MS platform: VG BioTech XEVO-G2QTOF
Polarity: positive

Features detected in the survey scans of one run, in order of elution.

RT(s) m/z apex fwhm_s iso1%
5 112.956 1.3e2 1 -
5 139.962 2.3e2 3 -
5 117.938 1.8e2 2 -
6 159.966 4.8e2 2 -
6 163.941 3.9e2 4 -
6 97.969 2.1e2 3 -
6 145.925 1.4e2 4 -
7 145.932 2.7e2 3 -
7 142.956 1.7e2 2 -
7 163.934 1.7e2 2 -
8 118.943 3.7e2 2 6
8 159.960 2.0e2 2 -
8 158.000 3.4e2 2 -
8 139.963 1.8e2 9 -
8 154.965 1.4e2 4 -
9 142.961 2.0e2 9 -
9 182.960 1.7e2 5 -
9 113.966 3.7e2 5 -
9 186.979 1.9e2 5 -
10 149.929 1.7e2 4 -
10 161.973 1.4e2 6 -
10 241.882 1.4e2 8 -
12 161.968 1.7e2 7 -
12 147.931 1.7e2 7 -
12 182.987 4.5e2 2 -
13 159.962 2.2e2 4 -
13 102.014 1.6e2 7 -
15 107.951 3.0e2 4 -
15 153.128 1.3e2 3 -
15 117.934 2.5e2 13 -
16 156.966 2.0e2 15 -
16 184.961 1.3e2 3 -
16 149.928 1.5e2 2 -
16 186.982 1.4e2 1 -
17 97.968 2.3e2 2 -
17 154.988 1.7e2 1 -
17 89.938 1.4e2 2 -
18 128.969 1.6e2 1 -
19 186.978 1.4e2 3 -
19 130.007 1.8e2 4 -
21 182.986 4.1e2 4 11
21 182.963 2.0e2 12 -
21 146.930 1.7e2 3 -
21 158.002 3.6e2 11 -
21 171.991 2.6e2 3 -
22 142.958 2.2e2 3 -
22 113.963 4.0e2 16 -
22 89.940 1.7e2 5 -
22 145.926 2.3e2 4 -
22 117.936 2.2e2 5 -
22 145.955 1.7e2 7 -
23 143.959 3.9e2 9 -
23 182.984 5.1e2 13 -
23 163.940 4.7e2 11 -
23 161.969 1.3e2 8 -
23 96.961 1.9e2 3 -
24 97.970 2.4e2 2 -
24 118.942 4.3e2 7 -
24 169.976 1.5e2 1 -
24 154.966 1.5e2 11 -
25 139.962 3.2e2 2 -
26 156.966 1.9e2 2 -
26 163.939 3.6e2 8 -
26 97.969 2.3e2 3 -
26 182.960 1.4e2 4 -
26 186.979 1.3e2 4 -
27 113.962 3.5e2 5 -
27 107.951 2.2e2 2 -
27 130.007 1.9e2 2 -
27 154.971 1.4e2 3 -
27 182.975 1.6e2 2 -
27 149.930 1.5e2 6 -
27 117.940 1.3e2 7 -
27 97.965 1.6e2 3 -
30 158.003 3.0e2 3 -
30 171.993 1.6e2 6 -
31 182.988 4.2e2 6 -
32 182.964 2.4e2 7 -
32 97.969 2.1e2 2 -
32 117.935 3.2e2 3 -
33 145.928 1.8e2 11 -
33 102.013 1.3e2 3 -
33 182.985 4.5e2 2 14
33 182.961 1.6e2 4 -
34 118.943 3.6e2 4 -
34 159.972 1.7e2 2 -
34 145.953 1.4e2 7 -
35 163.942 3.3e2 3 -
35 117.933 2.4e2 2 -
35 147.932 1.6e2 2 -
35 131.970 1.5e2 2 -
35 154.969 1.5e2 3 -
36 158.004 2.8e2 7 -
36 171.994 1.5e2 2 -
36 149.934 1.4e2 4 -
36 142.963 2.0e2 6 -
36 186.985 1.5e2 2 -
37 156.966 2.0e2 7 -
37 208.941 1.3e2 2 -
37 96.961 2.3e2 3 -
